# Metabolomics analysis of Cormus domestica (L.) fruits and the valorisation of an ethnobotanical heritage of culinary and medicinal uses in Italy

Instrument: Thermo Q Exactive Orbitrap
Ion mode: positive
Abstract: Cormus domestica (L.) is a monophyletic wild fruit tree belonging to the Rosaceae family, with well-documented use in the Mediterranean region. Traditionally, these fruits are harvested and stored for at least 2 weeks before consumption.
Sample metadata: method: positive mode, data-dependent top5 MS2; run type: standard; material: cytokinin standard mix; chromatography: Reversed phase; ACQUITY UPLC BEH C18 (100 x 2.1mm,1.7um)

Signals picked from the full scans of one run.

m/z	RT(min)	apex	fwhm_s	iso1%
323.1828	7.93	2.1e5	42	-
201.1091	7.93	1.9e5	20	-
166.9457	7.93	1.9e5	14	-
176.9135	7.93	1.8e5	5	-
86.9525	7.93	1.4e5	7	-
249.1846	7.94	1.3e6	5	-
139.0544	7.94	1.2e6	312	-
271.1665	7.94	1.1e6	3	-
299.2118	7.94	3.4e5	3	-
149.0182	7.94	3.2e5	12	-
298.2039	7.94	2.6e5	3	-
173.9470	7.94	2.0e5	31	-
229.1795	7.96	5.5e5	7	-
183.9882	7.96	4.7e5	4	-
109.9586	7.96	1.9e5	63	-
131.0701	7.96	1.6e5	6	-
165.1272	7.97	1.6e6	4	-
266.1514	7.97	1.2e6	4	-
298.1777	7.97	5.3e5	3	-
243.1952	7.97	3.1e5	4	-
108.9259	7.97	2.2e5	8	-
153.9482	7.99	1.3e6	298	-
247.1301	7.99	9.6e5	5	-
249.1458	7.99	7.5e5	6	-
338.1665	7.99	6.6e5	3	-
315.1776	7.99	3.9e5	5	-
442.3370	7.99	3.5e5	6	-
241.1794	7.99	2.0e5	23	-
228.2319	8.00	1.1e6	5	-
233.1510	8.00	4.3e5	5	-
155.1427	8.00	1.9e5	6	-
447.2924	8.01	1.1e6	7	30
425.3104	8.01	2.9e5	6	-
319.0785	8.01	2.1e5	17	-
305.2450	8.01	1.9e5	12	-
157.0468	8.01	1.8e5	24	-
292.1982	8.01	1.6e5	6	-
299.2578	8.01	1.6e5	13	-
295.1877	8.03	5.0e5	4	-
225.1958	8.03	4.6e5	4	-
112.0391	8.03	2.7e5	143	-
255.1953	8.03	2.6e5	7	-
230.0890	8.03	2.0e5	7	-
104.1068	8.03	1.6e5	7	-
176.0226	8.04	2.4e5	33	-
198.1850	8.05	1.0e6	4	-
194.9751	8.05	2.4e5	147	-
197.1144	8.05	2.3e5	14	-
171.9499	8.05	2.1e5	98	-
187.0573	8.05	1.7e5	11	-
181.1585	8.05	1.5e5	15	-
223.1692	8.07	1.3e6	4	-
225.1463	8.07	6.1e5	11	-
210.1850	8.07	3.9e5	3	-
184.9769	8.07	3.9e5	231	-
177.1636	8.07	2.7e5	5	-
202.1799	8.07	1.6e5	3	-
190.9791	8.08	4.8e5	161	-
234.1697	8.08	4.4e5	6	-
199.0937	8.08	1.8e5	7	-
239.1638	8.09	1.1e6	4	-
207.1741	8.09	8.5e5	7	-
225.1846	8.09	6.3e5	5	-
221.1535	8.09	6.0e5	4	-
205.1585	8.11	8.0e5	4	-
183.0803	8.11	5.8e5	4	-
307.1513	8.11	2.3e5	9	-
285.1673	8.11	2.2e5	32	-
130.9649	8.12	5.5e5	6	-
325.1618	8.12	4.1e5	8	-
214.1799	8.12	2.7e5	10	-
148.9532	8.12	1.8e5	11	-
135.1014	8.12	1.5e5	5	-
269.1745	8.13	1.3e6	4	-
251.1636	8.13	6.7e5	5	-
184.1694	8.15	2.8e5	6	-
233.1512	8.15	1.7e5	13	-
319.1514	8.16	1.2e6	3	-
235.1301	8.16	5.6e5	13	-
195.1382	8.16	4.4e5	7	-
149.0178	8.16	2.8e5	12	-
183.1741	8.16	2.5e5	23	-
116.9901	8.16	2.3e5	7	-
159.1014	8.16	1.7e5	7	-
297.1692	8.18	1.2e6	4	-
167.1428	8.18	4.5e5	20	-
149.0960	8.18	2.2e5	9	-
141.0657	8.18	1.9e5	15	-
177.1271	8.19	2.6e5	12	-
108.9259	8.19	1.8e5	12	-
119.9820	8.19	1.7e5	9	-
179.1428	8.19	1.5e5	4	-
249.2058	8.20	1.6e6	4	-
149.1324	8.20	2.4e5	12	-
319.1877	8.20	2.3e5	14	-
187.0574	8.20	1.7e5	24	-
193.1196	8.22	7.0e5	4	-
283.1515	8.22	2.5e5	12	-
115.1116	8.22	2.0e5	3	-
137.0249	8.22	2.0e5	72	-
